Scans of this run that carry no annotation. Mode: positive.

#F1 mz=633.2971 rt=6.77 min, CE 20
pic 633.3010 intensité 100; pic 628.3996 intensité 27; pic 627.8965 intensité 30; pic 457.2691 intensité 43

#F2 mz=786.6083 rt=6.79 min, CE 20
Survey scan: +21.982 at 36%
pic 786.5992 intensité 80; pic 784.5885 intensité 66; pic 783.5784 intensité 23; pic 185.0759 intensité 11; pic 184.0735 intensité 100

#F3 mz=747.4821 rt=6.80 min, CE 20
pic 184.0726 intensité 100

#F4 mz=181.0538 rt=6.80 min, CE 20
pic 69.0339 intensité 100

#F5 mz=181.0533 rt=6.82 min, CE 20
pic 69.0334 intensité 100

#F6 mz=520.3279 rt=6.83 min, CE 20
pic 518.3224 intensité 3; pic 506.3615 intensité 2; pic 504.3453 intensité 3; pic 502.3316 intensité 5; pic 258.1089 intensité 2;
pic 185.0769 intensité 6; pic 184.0735 intensité 100; pic 105.1100 intensité 4; pic 104.1069 intensité 92; pic 86.0966 intensité 4

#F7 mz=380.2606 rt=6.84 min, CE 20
pic 265.2726 intensité 25; pic 264.2676 intensité 100; pic 262.2513 intensité 22

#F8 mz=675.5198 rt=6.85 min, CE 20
pic 184.0739 intensité 100

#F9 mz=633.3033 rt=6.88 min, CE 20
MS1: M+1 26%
pic 633.3025 intensité 100; pic 627.9037 intensité 21; pic 458.2753 intensité 17; pic 457.2732 intensité 51

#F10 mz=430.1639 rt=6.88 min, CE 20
pic 396.1367 intensité 31; pic 395.1341 intensité 96; pic 313.2721 intensité 20; pic 219.1018 intensité 17; pic 191.1069 intensité 100;
pic 135.0806 intensité 14; pic 119.0858 intensité 26

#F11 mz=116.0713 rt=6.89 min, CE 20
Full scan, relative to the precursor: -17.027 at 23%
pic 72.0810 intensité 62; pic 70.0650 intensité 100

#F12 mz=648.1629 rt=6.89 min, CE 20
pic 642.4009 intensité 49; pic 315.0513 intensité 85; pic 285.0404 intensité 62; pic 217.0189 intensité 59; pic 184.0727 intensité 100

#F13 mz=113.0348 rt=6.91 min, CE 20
pic 113.0339 intensité 100

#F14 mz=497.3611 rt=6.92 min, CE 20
pic 479.3336 intensité 3; pic 478.3294 intensité 8; pic 313.2731 intensité 2; pic 258.1095 intensité 2; pic 185.0775 intensité 7;
pic 184.0733 intensité 100; pic 125.0004 intensité 2; pic 105.1104 intensité 5; pic 104.1068 intensité 81; pic 86.0961 intensité 4

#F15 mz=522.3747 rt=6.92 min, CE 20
pic 520.3413 intensité 70; pic 506.3590 intensité 3; pic 504.3475 intensité 2; pic 502.3298 intensité 3; pic 258.1093 intensité 3;
pic 185.0775 intensité 6; pic 184.0736 intensité 100; pic 105.1101 intensité 5; pic 104.1070 intensité 82; pic 86.0963 intensité 4

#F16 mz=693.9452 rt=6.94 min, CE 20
pic 683.9285 intensité 88; pic 676.9213 intensité 90; pic 676.4270 intensité 100

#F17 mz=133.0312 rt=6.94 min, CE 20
pic 73.0646 intensité 100

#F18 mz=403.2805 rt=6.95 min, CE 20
pic 403.2787 intensité 100; pic 84.0802 intensité 60

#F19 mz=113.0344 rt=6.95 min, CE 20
pic 113.0349 intensité 87; pic 70.0289 intensité 100

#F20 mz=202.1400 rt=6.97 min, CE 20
pic 144.1029 intensité 39; pic 98.0961 intensité 38; pic 88.0393 intensité 100

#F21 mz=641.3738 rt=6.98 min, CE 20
pic 626.3473 intensité 39; pic 624.3377 intensité 38; pic 451.3209 intensité 24; pic 450.3233 intensité 62; pic 433.3128 intensité 25;
pic 432.3097 intensité 100; pic 431.2992 intensité 44; pic 430.2933 intensité 99; pic 414.2981 intensité 55; pic 412.2851 intensité 81

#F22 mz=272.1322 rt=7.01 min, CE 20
pic 139.0508 intensité 14; pic 137.0467 intensité 100

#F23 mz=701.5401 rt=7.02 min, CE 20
pic 683.9344 intensité 3; pic 185.0771 intensité 5; pic 184.0731 intensité 100

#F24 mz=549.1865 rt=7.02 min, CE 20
pic 547.3576 intensité 46; pic 546.3563 intensité 46; pic 184.0724 intensité 34; pic 137.0457 intensité 100; pic 104.1077 intensité 29

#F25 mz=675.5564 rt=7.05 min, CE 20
pic 675.5478 intensité 43; pic 184.0736 intensité 100

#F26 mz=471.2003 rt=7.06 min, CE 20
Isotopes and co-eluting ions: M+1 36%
pic 469.3147 intensité 81; pic 395.1335 intensité 54; pic 260.1276 intensité 100; pic 191.1064 intensité 42; pic 104.1076 intensité 46

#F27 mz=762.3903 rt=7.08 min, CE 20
pic 760.5805 intensité 98; pic 759.5751 intensité 79; pic 518.3230 intensité 22; pic 184.0738 intensité 100; pic 137.0464 intensité 70

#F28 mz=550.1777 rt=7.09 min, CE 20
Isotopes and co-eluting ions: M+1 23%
pic 550.1768 intensité 21; pic 374.1374 intensité 12; pic 137.0466 intensité 100

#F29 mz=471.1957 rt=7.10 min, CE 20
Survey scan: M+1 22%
pic 469.3152 intensité 51; pic 468.3073 intensité 36; pic 395.1343 intensité 91; pic 313.2729 intensité 50; pic 260.1285 intensité 100;
pic 191.1066 intensité 68; pic 184.0731 intensité 35; pic 104.1063 intensité 39

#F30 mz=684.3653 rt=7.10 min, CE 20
pic 432.3087 intensité 62; pic 430.2982 intensité 100; pic 414.3018 intensité 57; pic 412.2862 intensité 66

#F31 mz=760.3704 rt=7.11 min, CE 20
pic 758.5705 intensité 93; pic 518.3193 intensité 9; pic 185.0765 intensité 7; pic 184.0733 intensité 100; pic 137.0461 intensité 22

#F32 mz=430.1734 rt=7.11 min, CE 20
pic 430.1711 intensité 10; pic 396.1377 intensité 20; pic 395.1334 intensité 81; pic 377.1233 intensité 13; pic 219.1033 intensité 11;
pic 192.1112 intensité 19; pic 191.1064 intensité 100; pic 173.0959 intensité 13; pic 141.0184 intensité 11

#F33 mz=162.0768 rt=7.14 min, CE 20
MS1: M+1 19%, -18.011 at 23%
pic 76.0399 intensité 100

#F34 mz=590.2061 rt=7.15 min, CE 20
pic 137.0462 intensité 100

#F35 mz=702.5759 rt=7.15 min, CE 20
pic 185.0770 intensité 6; pic 184.0734 intensité 100

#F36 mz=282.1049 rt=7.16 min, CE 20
pic 73.0277 intensité 100

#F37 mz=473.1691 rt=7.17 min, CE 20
pic 395.1328 intensité 100; pic 393.2406 intensité 27; pic 260.1271 intensité 71; pic 191.1073 intensité 76; pic 141.0188 intensité 21

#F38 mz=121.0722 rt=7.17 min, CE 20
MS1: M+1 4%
pic 79.0508 intensité 100

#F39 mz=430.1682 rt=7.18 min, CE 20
pic 396.1325 intensité 17; pic 395.1342 intensité 78; pic 377.1231 intensité 11; pic 219.1009 intensité 13; pic 192.1111 intensité 16;
pic 191.1071 intensité 100; pic 173.0962 intensité 12

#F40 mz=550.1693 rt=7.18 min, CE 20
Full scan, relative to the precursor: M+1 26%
pic 550.1723 intensité 56; pic 374.1428 intensité 26; pic 329.0872 intensité 18; pic 137.0468 intensité 100

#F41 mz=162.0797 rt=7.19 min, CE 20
pic 76.0395 intensité 100

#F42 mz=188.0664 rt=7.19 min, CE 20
pic 130.0865 intensité 100; pic 114.0541 intensité 48; pic 84.0808 intensité 91

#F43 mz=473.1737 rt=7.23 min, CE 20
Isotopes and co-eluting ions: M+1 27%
pic 395.1341 intensité 100; pic 260.1284 intensité 74; pic 191.1064 intensité 79; pic 141.0181 intensité 29

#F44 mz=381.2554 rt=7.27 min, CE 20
pic 265.2717 intensité 34; pic 264.2666 intensité 100

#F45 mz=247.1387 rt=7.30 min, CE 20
pic 189.0740 intensité 16; pic 188.0706 intensité 100; pic 170.0595 intensité 6; pic 147.0631 intensité 8; pic 146.0606 intensité 89;
pic 144.0811 intensité 28; pic 118.0655 intensité 21

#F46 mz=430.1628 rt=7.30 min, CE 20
pic 396.1384 intensité 14; pic 395.1320 intensité 67; pic 377.1223 intensité 12; pic 219.1007 intensité 18; pic 192.1104 intensité 13;
pic 191.1062 intensité 100; pic 173.0963 intensité 19; pic 159.0288 intensité 8; pic 145.1015 intensité 6; pic 141.0182 intensité 10

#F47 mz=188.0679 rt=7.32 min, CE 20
pic 146.0614 intensité 43; pic 130.0880 intensité 94; pic 84.0810 intensité 100

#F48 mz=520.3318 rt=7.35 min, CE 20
pic 520.3395 intensité 100; pic 518.3254 intensité 5; pic 504.3395 intensité 3; pic 502.3288 intensité 5; pic 258.1087 intensité 4;
pic 185.0762 intensité 5; pic 184.0732 intensité 88; pic 105.1098 intensité 5; pic 104.1069 intensité 85; pic 86.0967 intensité 4

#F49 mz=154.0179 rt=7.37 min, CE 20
pic 110.0350 intensité 100

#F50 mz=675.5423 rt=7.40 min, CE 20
pic 675.5445 intensité 47; pic 184.0737 intensité 100

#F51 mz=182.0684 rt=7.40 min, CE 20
pic 182.0694 intensité 100

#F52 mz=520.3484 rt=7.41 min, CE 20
pic 518.3250 intensité 4; pic 504.3440 intensité 4; pic 503.3315 intensité 3; pic 502.3314 intensité 6; pic 258.1085 intensité 3;
pic 185.0775 intensité 3; pic 184.0735 intensité 100; pic 105.1097 intensité 4; pic 104.1069 intensité 100; pic 86.0959 intensité 4

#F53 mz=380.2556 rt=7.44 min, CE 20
pic 265.2715 intensité 21; pic 264.2675 intensité 100

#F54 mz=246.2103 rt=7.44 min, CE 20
pic 246.2070 intensité 36; pic 189.0740 intensité 16; pic 188.0708 intensité 99; pic 146.0603 intensité 100; pic 144.0814 intensité 24;
pic 118.0653 intensité 19

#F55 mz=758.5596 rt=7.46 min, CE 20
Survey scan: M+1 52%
pic 758.5695 intensité 100; pic 756.5598 intensité 5; pic 185.0768 intensité 5; pic 184.0733 intensité 83

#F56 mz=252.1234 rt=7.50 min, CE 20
pic 148.0766 intensité 100

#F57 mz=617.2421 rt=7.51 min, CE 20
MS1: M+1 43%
pic 617.2386 intensité 86; pic 441.2762 intensité 58; pic 177.0537 intensité 100

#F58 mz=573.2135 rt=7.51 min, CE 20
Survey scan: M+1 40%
pic 573.2119 intensité 100

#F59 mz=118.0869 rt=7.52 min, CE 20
pic 118.0864 intensité 100

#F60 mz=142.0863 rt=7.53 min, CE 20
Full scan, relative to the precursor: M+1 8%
pic 142.0863 intensité 75; pic 96.0803 intensité 100

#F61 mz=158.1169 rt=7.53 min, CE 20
pic 158.1178 intensité 100; pic 98.0955 intensité 15

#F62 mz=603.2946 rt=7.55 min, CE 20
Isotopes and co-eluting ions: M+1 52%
pic 603.2893 intensité 100; pic 427.2620 intensité 63

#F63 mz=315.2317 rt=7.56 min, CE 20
pic 91.0546 intensité 100

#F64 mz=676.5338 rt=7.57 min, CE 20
pic 184.0736 intensité 100; pic 137.0475 intensité 15

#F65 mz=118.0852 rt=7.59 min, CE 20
pic 118.0870 intensité 100

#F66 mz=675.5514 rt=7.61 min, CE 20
pic 675.5424 intensité 45; pic 184.0733 intensité 100

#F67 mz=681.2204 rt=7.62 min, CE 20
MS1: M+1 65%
pic 663.4559 intensité 25; pic 270.0884 intensité 15; pic 269.0874 intensité 61; pic 137.0466 intensité 100

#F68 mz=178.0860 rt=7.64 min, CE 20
pic 178.0870 intensité 100

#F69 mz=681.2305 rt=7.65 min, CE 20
pic 663.4495 intensité 14; pic 269.0875 intensité 53; pic 137.0453 intensité 100

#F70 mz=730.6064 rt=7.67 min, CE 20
pic 185.0762 intensité 13; pic 184.0733 intensité 100

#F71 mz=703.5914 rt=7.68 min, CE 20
pic 701.5551 intensité 11; pic 185.0775 intensité 6; pic 184.0733 intensité 100; pic 137.0472 intensité 2

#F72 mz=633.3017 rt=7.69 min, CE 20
pic 633.3025 intensité 100

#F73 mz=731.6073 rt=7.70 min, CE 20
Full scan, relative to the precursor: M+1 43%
pic 731.6038 intensité 27; pic 729.5884 intensité 22; pic 184.0738 intensité 100

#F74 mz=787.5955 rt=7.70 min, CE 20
pic 785.5887 intensité 30; pic 784.5847 intensité 37; pic 184.0737 intensité 100

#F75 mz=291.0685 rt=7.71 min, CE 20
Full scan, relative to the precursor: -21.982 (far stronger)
pic 159.0288 intensité 100

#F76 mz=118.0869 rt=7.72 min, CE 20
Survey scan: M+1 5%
pic 118.0868 intensité 100

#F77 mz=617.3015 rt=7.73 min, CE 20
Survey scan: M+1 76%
pic 617.3107 intensité 100; pic 441.2746 intensité 20

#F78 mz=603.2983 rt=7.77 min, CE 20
pic 603.2905 intensité 100; pic 428.2603 intensité 18; pic 427.2590 intensité 48

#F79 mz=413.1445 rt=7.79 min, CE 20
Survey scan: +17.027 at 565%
pic 281.0982 intensité 100

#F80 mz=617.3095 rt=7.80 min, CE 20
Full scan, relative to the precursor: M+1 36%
pic 617.3075 intensité 100; pic 441.2769 intensité 21

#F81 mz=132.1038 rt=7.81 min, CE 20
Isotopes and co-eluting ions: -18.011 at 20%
pic 130.0503 intensité 14; pic 85.0480 intensité 13; pic 84.0442 intensité 100

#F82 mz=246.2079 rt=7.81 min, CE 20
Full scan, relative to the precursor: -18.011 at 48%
pic 246.2063 intensité 100; pic 88.0764 intensité 29; pic 70.0654 intensité 30

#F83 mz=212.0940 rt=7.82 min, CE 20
pic 212.0956 intensité 100

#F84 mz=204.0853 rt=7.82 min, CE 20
pic 84.0437 intensité 100

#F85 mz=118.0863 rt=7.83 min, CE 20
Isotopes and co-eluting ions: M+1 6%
pic 118.0867 intensité 100

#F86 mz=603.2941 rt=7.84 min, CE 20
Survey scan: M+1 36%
pic 603.2912 intensité 100; pic 428.2625 intensité 12; pic 427.2582 intensité 46

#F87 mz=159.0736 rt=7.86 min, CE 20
pic 98.0961 intensité 51; pic 70.0658 intensité 100

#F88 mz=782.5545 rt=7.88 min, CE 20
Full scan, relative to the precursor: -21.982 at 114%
pic 782.5647 intensité 73; pic 184.0731 intensité 100

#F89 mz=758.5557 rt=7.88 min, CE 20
pic 756.5564 intensité 8; pic 185.0777 intensité 8; pic 184.0734 intensité 100; pic 144.1022 intensité 13

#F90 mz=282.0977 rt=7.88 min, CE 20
pic 282.0997 intensité 100; pic 115.0390 intensité 30; pic 73.0281 intensité 52

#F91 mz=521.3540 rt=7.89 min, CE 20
pic 506.3614 intensité 4; pic 504.3461 intensité 4; pic 502.3344 intensité 4; pic 258.1091 intensité 5; pic 185.0764 intensité 7;
pic 184.0736 intensité 100; pic 105.1096 intensité 4; pic 104.1070 intensité 91; pic 86.0969 intensité 5

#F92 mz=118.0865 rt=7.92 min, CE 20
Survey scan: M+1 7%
pic 118.0869 intensité 100; pic 72.0810 intensité 8

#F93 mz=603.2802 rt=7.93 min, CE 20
pic 428.2622 intensité 25; pic 427.2613 intensité 100

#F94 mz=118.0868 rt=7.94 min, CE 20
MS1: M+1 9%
pic 118.0863 intensité 100

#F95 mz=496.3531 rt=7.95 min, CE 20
pic 494.3247 intensité 5; pic 479.3310 intensité 2; pic 478.3292 intensité 10; pic 313.2732 intensité 2; pic 258.1105 intensité 3;
pic 185.0771 intensité 4; pic 184.0737 intensité 100; pic 105.1109 intensité 6; pic 104.1069 intensité 85; pic 86.0966 intensité 4

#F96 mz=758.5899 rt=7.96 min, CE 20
pic 756.5522 intensité 5; pic 185.0771 intensité 6; pic 184.0735 intensité 100; pic 144.1030 intensité 38

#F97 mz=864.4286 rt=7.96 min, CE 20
pic 864.4125 intensité 100

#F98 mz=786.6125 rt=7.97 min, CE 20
pic 786.6042 intensité 71; pic 784.5795 intensité 48; pic 783.5706 intensité 11; pic 184.0733 intensité 100

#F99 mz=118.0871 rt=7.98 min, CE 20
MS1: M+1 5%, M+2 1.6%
pic 118.0867 intensité 100

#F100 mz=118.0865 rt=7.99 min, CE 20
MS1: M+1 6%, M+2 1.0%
pic 118.0867 intensité 100

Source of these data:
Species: Homo sapiens
Instrument: Bruker Impact II QqTOF
Method: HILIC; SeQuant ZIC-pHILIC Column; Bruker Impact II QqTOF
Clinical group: compensated NAFLD-related cirrhosis
Material: serum
Sample: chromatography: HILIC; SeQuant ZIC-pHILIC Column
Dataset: Cirrhosis-related metabolomics study
